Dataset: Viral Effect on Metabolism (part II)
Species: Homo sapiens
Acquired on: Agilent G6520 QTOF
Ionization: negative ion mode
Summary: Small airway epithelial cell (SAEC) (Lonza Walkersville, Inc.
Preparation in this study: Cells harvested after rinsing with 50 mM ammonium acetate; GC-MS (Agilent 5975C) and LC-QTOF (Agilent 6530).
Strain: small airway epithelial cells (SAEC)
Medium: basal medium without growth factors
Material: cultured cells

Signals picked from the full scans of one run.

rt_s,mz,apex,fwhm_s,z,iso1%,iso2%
1000,1176.236,5.3e3,4,1,37,-
1000,955.971,4.2e3,4,1,21,39
1004,78.960,3.3e3,14,-,-,-
1006,174.949,6.2e3,21,-,-,-
1009,611.143,1.7e4,12,1,29,14
1010,633.125,3.4e3,12,1,28,18
1027,362.050,1.7e4,12,1,16,4
1033,247.056,3.4e3,31,-,-,-
1048,434.297,5.1e3,447,-,-,-
1051,447.273,3.2e3,546,-,-,-
1060,449.290,3.2e3,544,-,-,-
1066,422.087,3.2e3,11,1,25,-
1068,197.040,3.7e4,11,-,-,-
1068,191.020,2.7e4,12,1,8,-
1068,116.026,5.3e3,11,-,-,-
1078,579.025,1.0e4,11,1,20,7
1078,390.253,3.9e3,539,-,-,-
1091,408.281,3.8e3,363,-,-,-
1100,402.010,6.2e3,11,1,17,-
1116,402.994,1.1e4,11,1,12,5
1123,426.021,1.1e5,12,1,14,3
1123,463.976,7.5e3,11,1,16,-
1124,448.002,1.5e4,11,1,18,-
1124,441.039,7.5e3,12,-,-,-
1131,476.335,3.1e3,364,-,-,-
1154,302.051,2.0e4,10,1,15,3
1155,320.062,3.2e4,10,1,14,3
1155,342.043,7.3e3,10,-,-,-
1155,240.051,4.5e3,10,-,-,-
1155,358.017,4.0e3,10,-,-,-
1161,338.989,6.8e3,11,-,-,-
1164,247.053,2.9e3,109,-,-,-
1171,463.997,3.0e3,11,-,-,-
1171,808.119,3.0e3,12,1,34,18
1172,442.015,1.8e4,12,1,14,-
1205,482.960,4.7e3,10,1,16,-
1214,505.987,3.6e4,15,1,15,4
1214,527.962,1.2e4,15,1,24,16
1214,426.021,4.3e3,15,1,17,-
1214,543.942,3.4e3,14,1,17,-
1224,982.993,1.7e4,4,1,19,-
1224,1033.987,1.4e4,4,1,23,-
1224,955.972,5.1e3,4,1,18,33
1224,1176.236,4.0e3,5,1,42,-
1264,521.982,7.2e3,13,1,19,7
1304,285.097,3.0e3,71,-,-,-
1335,210.920,2.9e3,47,-,-,-
1353,210.918,3.2e3,12,-,-,-
1373,247.057,3.0e3,84,-,-,-
1452,474.841,4.6e3,230,-,-,-
1461,396.864,7.8e3,227,-,-,-
1470,338.896,3.2e3,244,-,-,-
1476,258.921,9.1e3,361,-,-,-
1488,982.995,2.1e4,4,1,19,-
1488,1033.988,1.4e4,4,1,24,-
1488,1176.236,5.5e3,4,1,46,-
1488,955.972,4.6e3,4,1,23,35
1492,210.920,3.6e3,172,-,-,-
1500,234.923,3.1e3,184,-,-,-
1502,194.939,5.7e3,395,-,-,-
1504,980.017,4.9e5,349,1,22,4
1504,805.985,6.7e4,4,1,19,2
1504,982.993,6.4e4,4,1,21,3
1504,1033.988,4.3e4,4,1,19,-
1504,966.998,3.8e4,4,1,21,1
1504,965.999,3.1e4,4,-,-,-
1504,955.972,1.5e4,4,1,18,-
1504,1040.037,1.5e4,4,1,29,-
1504,996.010,1.1e4,4,1,19,-
1504,1176.234,9.3e3,5,1,36,-
1504,880.022,8.3e3,265,1,24,-
1504,120.038,5.6e3,21,-,-,-
1504,253.217,3.3e3,6,-,-,-
1508,141.016,7.9e3,16,-,-,-
1530,234.924,3.5e3,6,-,-,-
1535,337.898,4.1e3,256,-,-,-
1542,247.056,3.2e3,128,-,-,-
1544,336.898,1.6e4,270,-,-,-
1545,335.901,4.1e3,256,-,-,-
1546,233.924,4.2e3,248,-,-,-
1573,310.901,5.2e3,214,1,26,-
1578,247.055,3.1e3,21,-,-,-
1582,116.962,4.6e3,456,-,-,-
1584,232.924,2.3e4,285,-,-,-
1584,210.921,3.6e3,43,-,-,-
1585,208.934,4.2e3,296,-,-,-
1586,234.923,3.3e3,80,-,-,-
1587,292.891,9.6e3,239,-,-,-
1588,156.947,4.9e3,308,-,-,-
1588,286.911,4.4e3,286,-,-,-
1596,155.947,6.4e3,235,-,-,-
1597,136.937,1.6e4,310,-,-,-
1597,174.956,7.5e3,293,-,-,-
1598,172.958,8.6e4,310,-,-,-
1599,154.947,5.7e4,296,-,-,-
1599,173.958,1.0e4,270,-,-,-
1599,247.049,3.8e3,10,-,-,-
1601,186.975,2.9e3,154,-,-,-
1604,459.310,4.1e3,59,-,-,-
1605,607.383,4.6e3,104,1,41,-
1606,315.254,4.7e3,11,1,19,-
1606,271.031,3.2e3,84,-,-,-
1607,407.280,2.1e4,42,1,29,9
1607,275.220,1.8e4,41,-,-,-
1607,435.286,5.6e3,42,-,-,-
1607,447.274,5.1e3,52,-,-,-
1607,230.989,3.3e3,257,-,-,-
1607,450.313,3.3e3,46,-,-,-
1609,344.990,3.1e3,13,-,-,-
1610,609.351,4.2e3,46,1,42,-
1610,318.262,3.2e3,38,-,-,-
1611,433.296,3.2e4,46,1,33,-
1611,581.369,9.9e3,58,1,41,-
1611,280.983,6.7e3,23,-,-,-
1611,449.290,5.4e3,48,-,-,-
1611,394.975,5.0e3,12,-,-,-
1611,365.229,2.9e3,35,1,31,-
1612,330.984,7.1e3,18,1,12,-
1612,235.182,6.4e3,42,-,-,-
1612,591.335,3.6e3,53,1,58,-
1613,461.296,4.1e3,29,-,-,-
1613,473.282,3.7e3,47,1,38,-
1613,444.972,3.5e3,10,-,-,-
1613,599.378,3.2e3,49,-,-,-
1613,276.223,3.1e3,44,-,-,-
1614,390.253,6.9e3,49,-,-,-
1614,380.975,4.9e3,10,-,-,-
1614,463.296,3.4e3,21,1,38,-
1615,476.335,4.9e3,42,-,-,-
1616,644.958,3.3e3,10,-,-,-
1616,430.973,3.0e3,14,-,-,-
1616,594.963,2.9e3,10,-,-,-
1617,255.233,2.4e4,250,-,-,-
1617,281.249,7.3e3,12,1,25,-
1617,285.047,7.3e3,231,1,19,-
1617,416.269,5.4e3,95,-,-,-
1620,265.148,1.7e4,10,1,16,8
1620,227.202,5.0e3,19,1,17,-
1622,248.973,5.9e4,29,1,3,-
1622,174.059,3.3e3,180,-,-,-
1623,463.292,3.0e3,7,-,-,-
1625,177.042,6.8e3,265,-,-,-
1626,253.021,7.7e3,140,-,-,-
1627,175.043,1.3e5,273,-,-,-
1653,325.019,4.9e3,242,-,-,-
1654,176.045,1.6e4,273,-,-,-
1659,253.071,3.0e3,241,-,-,-
1669,249.028,5.1e3,42,-,-,-
1683,249.024,4.8e3,10,-,-,-
1707,208.935,3.3e3,214,-,-,-
1709,249.026,5.6e3,13,-,-,-
1735,286.912,3.0e3,220,-,-,-
1739,208.071,8.9e3,268,-,-,-
1777,982.993,2.1e4,170,-,-,-
1777,1033.988,8.3e3,170,1,23,-
1777,996.011,5.3e3,176,-,-,-
1777,1176.235,3.3e3,174,1,37,-
1781,339.033,3.3e3,242,-,-,-
1783,207.069,5.8e4,276,-,-,-
1787,249.026,6.5e3,69,-,-,-
1792,209.069,3.8e3,250,-,-,-
1803,233.046,7.2e3,241,-,-,-
1808,249.026,6.2e3,30,-,-,-
1829,967.999,5.5e3,177,1,22,-
1829,983.995,4.8e3,147,1,18,-
1829,955.972,4.4e3,122,1,23,-
1839,209.067,3.4e3,12,1,14,-
1840,249.026,6.3e3,24,1,13,-
1841,157.123,3.5e3,235,-,-,-
1842,283.264,1.4e4,244,1,23,-
1843,247.047,1.0e4,229,-,-,-
1846,59.015,3.5e3,203,-,-,-
1849,966.996,2.5e4,182,-,-,-
1853,285.099,8.6e3,252,-,-,-
1854,256.236,4.5e3,251,-,-,-
1855,193.054,5.9e3,250,-,-,-
1858,207.083,6.2e4,6,1,15,6
1858,119.026,7.8e3,6,-,-,-
1859,232.939,6.6e3,6,-,-,-
1859,249.044,5.9e3,4,-,-,-
1860,285.118,9.2e3,6,-,-,-
1860,331.004,2.9e3,6,-,-,-
1861,285.064,4.8e3,6,-,-,-
1861,283.282,4.0e3,6,-,-,-
1862,255.249,8.4e3,6,-,-,-
1862,177.054,6.1e3,6,-,-,-
1875,249.024,6.3e3,16,-,-,-
1878,253.072,2.9e3,97,-,-,-
1882,249.028,6.3e3,31,-,-,-
1892,249.024,6.0e3,10,-,-,-
1906,249.027,6.3e3,18,-,-,-
1916,249.029,6.3e3,20,-,-,-
1936,249.025,6.4e3,24,-,-,-
1944,249.028,6.5e3,14,-,-,-
1965,249.028,6.2e3,8,-,-,-
1969,249.025,6.2e3,11,-,-,-
1981,284.267,3.4e3,226,-,-,-
2046,249.026,6.2e3,8,-,-,-
2067,249.029,7.3e3,33,-,-,-
